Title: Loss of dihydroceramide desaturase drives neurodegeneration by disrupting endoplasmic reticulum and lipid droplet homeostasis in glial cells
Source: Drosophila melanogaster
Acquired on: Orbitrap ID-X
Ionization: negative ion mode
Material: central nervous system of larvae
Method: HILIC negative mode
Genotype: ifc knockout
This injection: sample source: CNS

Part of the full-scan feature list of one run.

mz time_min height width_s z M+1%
123.056 14.74 3.0e3 21 - -
94.001 14.74 2.4e3 41 - -
154.942 14.74 2.3e3 23 - -
101.036 14.74 1.9e3 14 - -
76.970 14.77 3.5e3 14 - -
110.025 14.80 3.1e3 21 - -
155.046 14.80 2.2e3 10 - -
125.024 14.80 1.9e3 10 - -
112.040 14.84 3.8e3 27 - -
125.035 14.84 3.2e3 17 - -
132.057 14.84 2.4e3 29 - -
141.030 14.84 2.4e3 14 - -
122.036 14.84 2.1e3 29 - -
106.041 14.87 4.3e3 19 - -
120.972 14.87 2.3e3 14 - -
118.009 14.87 2.2e3 10 - -
136.077 14.87 2.1e3 76 - -
185.082 14.87 1.9e3 12 - -
89.024 14.90 2.0e4 10 - -
68.014 14.90 1.6e4 19 - -
82.030 14.90 1.5e4 21 - -
85.029 14.90 3.3e3 31 - -
176.961 14.90 2.8e3 19 - -
107.050 14.90 2.7e3 14 - -
144.057 14.90 2.6e3 16 - -
212.835 14.90 2.5e3 27 - -
150.056 14.90 2.4e3 27 - -
125.024 14.90 2.2e3 12 - -
113.024 14.90 2.2e3 25 - -
169.098 14.90 2.0e3 21 - -
173.495 14.93 4.1e3 21 - -
116.934 14.93 2.8e3 27 - -
158.950 14.93 2.1e3 31 - -
156.041 14.93 1.9e3 50 - -
130.051 14.97 3.9e3 14 - -
159.031 14.97 3.7e3 43 - -
86.025 14.97 3.6e3 31 - -
136.040 14.97 3.4e3 17 - -
191.020 14.97 2.5e3 23 - -
132.020 15.00 5.5e3 41 - -
130.041 15.00 4.2e3 31 - -
125.036 15.00 3.5e3 37 - -
144.020 15.00 2.8e3 33 - -
105.046 15.00 2.4e3 17 - -
81.046 15.00 2.4e3 23 - -
138.031 15.03 4.5e3 17 - -
107.025 15.03 4.4e3 62 - -
117.019 15.03 4.3e3 97 - -
78.959 15.03 3.9e3 10 - -
111.056 15.03 3.9e3 17 - -
154.942 15.03 3.3e3 17 - -
141.030 15.03 2.8e3 8 - -
94.979 15.03 2.6e3 17 - -
139.051 15.03 2.4e3 8 - -
93.035 15.03 2.3e3 10 - -
142.041 15.03 2.3e3 25 - -
143.071 15.03 2.0e3 14 - -
144.066 15.03 1.9e3 50 - -
133.052 15.03 1.8e3 50 - -
157.052 15.06 1.0e4 37 1 9
93.019 15.06 7.0e3 8 - -
124.040 15.06 5.3e3 66 - -
98.967 15.06 3.8e3 25 - -
136.051 15.06 3.4e3 33 - -
143.035 15.06 3.2e3 31 - -
108.045 15.06 1.9e3 17 - -
148.061 15.06 1.8e3 45 - -
91.030 15.09 2.1e4 25 - -
130.051 15.09 5.2e3 12 - -
122.025 15.09 2.8e3 54 - -
115.051 15.09 2.5e3 31 - -
155.046 15.09 2.5e3 27 - -
113.024 15.09 2.2e3 8 - -
74.025 15.13 2.2e4 23 - -
125.900 15.13 6.1e3 33 - -
123.056 15.13 3.3e3 25 - -
94.030 15.13 3.2e3 33 - -
105.046 15.13 2.3e3 20 - -
162.031 15.13 2.2e3 21 - -
127.897 15.13 1.9e3 37 - -
157.949 15.13 1.9e3 14 - -
117.046 15.13 1.8e3 15 - -
73.029 15.13 1.8e3 37 - -
78.959 15.16 3.9e3 14 - -
115.040 15.16 3.6e3 54 - -
118.041 15.16 3.4e3 17 - -
142.041 15.16 2.8e3 18 - -
142.051 15.19 5.1e3 8 - -
133.041 15.19 3.3e3 12 - -
141.030 15.19 2.9e3 21 - -
154.942 15.19 2.7e3 21 - -
158.950 15.19 2.5e3 14 - -
67.030 15.19 2.2e3 23 - -
158.082 15.19 1.8e3 21 - -
88.040 15.22 9.4e3 8 - -
114.936 15.22 6.5e3 47 - -
157.123 15.22 4.6e3 17 - -
112.040 15.22 3.8e3 35 - -
112.004 15.22 3.8e3 27 - -
103.015 15.22 3.3e3 37 - -
108.020 15.22 3.1e3 14 - -
127.051 15.22 2.8e3 16 - -
116.934 15.22 2.8e3 10 - -
81.046 15.22 1.9e3 8 - -
91.030 15.26 2.1e4 18 - -
89.024 15.26 4.9e3 58 - -
129.056 15.26 3.6e3 25 - -
76.970 15.26 3.4e3 21 - -
139.051 15.26 2.5e3 27 - -
312.913 15.26 2.0e3 74 - -
101.036 15.26 1.9e3 35 - -
116.928 15.29 2.0e4 8 - -
194.906 15.29 7.6e3 8 - -
111.020 15.29 5.7e3 66 - -
99.926 15.29 5.3e3 10 - -
96.009 15.29 4.7e3 23 - -
117.929 15.29 2.1e3 10 - -
68.013 15.32 5.2e3 12 - -
129.019 15.32 2.5e3 20 - -
81.046 15.32 1.9e3 12 - -
110.025 15.39 3.4e3 18 - -
136.040 15.39 3.4e3 25 - -
98.967 15.39 3.0e3 14 - -
144.057 15.39 2.4e3 35 - -
131.036 15.39 1.8e3 27 - -
142.051 15.42 5.7e3 31 - -
137.036 15.42 4.3e3 25 - -
116.025 15.42 3.9e3 20 - -
96.960 15.42 3.8e3 27 - -
148.052 15.42 3.8e3 58 - -
108.020 15.42 3.0e3 12 - -
122.025 15.42 2.7e3 21 - -
155.046 15.42 2.5e3 12 - -
93.035 15.42 2.4e3 21 - -
157.087 15.42 2.2e3 16 - -
127.897 15.42 2.1e3 35 - -
187.097 15.42 2.1e3 27 - -
113.036 15.45 2.1e4 47 - -
134.047 15.45 1.1e4 76 - -
114.936 15.45 5.8e3 16 - -
112.052 15.45 5.8e3 43 - -
164.072 15.45 3.7e3 27 - -
94.030 15.45 3.0e3 17 - -
194.869 15.45 2.8e3 41 - -
176.961 15.45 2.8e3 19 - -
131.035 15.45 2.7e3 112 - -
122.036 15.45 2.6e3 33 - -
154.026 15.45 2.4e3 35 - -
115.051 15.45 2.3e3 14 - -
150.056 15.45 2.2e3 37 - -
144.066 15.45 2.0e3 14 - -
158.950 15.45 1.9e3 16 - -
136.077 15.45 1.9e3 39 - -
96.045 15.45 1.8e3 12 - -
74.994 15.49 5.7e3 10 1 12
94.992 15.49 5.4e3 19 - -
87.045 15.49 3.8e3 17 - -
283.259 15.49 3.7e3 8 - -
157.123 15.49 3.5e3 18 - -
78.959 15.49 3.2e3 14 - -
127.051 15.49 3.0e3 27 - -
116.934 15.49 2.8e3 18 - -
103.015 15.49 2.6e3 18 - -
142.041 15.49 2.0e3 8 - -
135.056 15.49 2.0e3 21 - -
116.928 15.52 1.0e4 12 - -
141.030 15.52 2.4e3 10 - -
76.970 15.58 3.6e3 15 - -
67.030 15.58 2.0e3 17 - -
156.056 15.58 2.0e3 8 - -
157.087 15.58 1.8e3 10 - -
194.906 15.61 5.5e3 12 - -
112.040 15.61 3.2e3 14 - -
98.967 15.61 3.1e3 14 - -
136.040 15.61 3.0e3 12 - -
99.926 15.61 2.5e3 8 - -
108.045 15.61 2.4e3 27 - -
155.046 15.61 2.3e3 15 - -
107.050 15.61 2.2e3 10 - -
166.957 15.61 2.1e3 19 - -
157.052 15.65 9.9e3 31 - -
157.123 15.65 3.9e3 8 - -
110.025 15.65 2.9e3 14 - -
108.020 15.65 2.6e3 12 - -
162.982 15.65 2.6e3 23 - -
129.019 15.65 2.4e3 14 - -
115.051 15.65 2.3e3 17 - -
154.025 15.65 1.9e3 17 - -
124.040 15.68 3.9e3 8 - -
158.036 15.68 3.5e3 70 - -
120.057 15.68 3.2e3 23 - -
78.959 15.68 3.1e3 14 - -
103.015 15.68 3.0e3 14 - -
105.046 15.68 2.9e3 21 - -
144.020 15.68 2.9e3 19 - -
162.031 15.68 2.5e3 19 - -
151.051 15.68 2.2e3 47 - -
93.034 15.68 2.1e3 15 - -
146.036 15.68 2.1e3 161 - -
135.056 15.68 1.9e3 10 - -
125.024 15.71 2.0e3 31 - -
116.025 15.74 3.8e3 21 - -
118.041 15.74 3.2e3 14 - -
196.867 15.74 2.8e3 72 - -
138.031 15.78 4.9e3 21 - -
76.970 15.78 3.9e3 16 - -
157.123 15.78 3.1e3 8 - -
127.015 15.78 2.3e3 19 - -
88.988 15.78 2.0e3 43 - -
91.030 15.84 1.9e4 27 - -
127.051 15.84 3.5e3 10 - -
129.056 15.84 3.4e3 12 - -
94.001 15.84 2.3e3 12 - -
106.041 15.87 4.3e3 23 - -
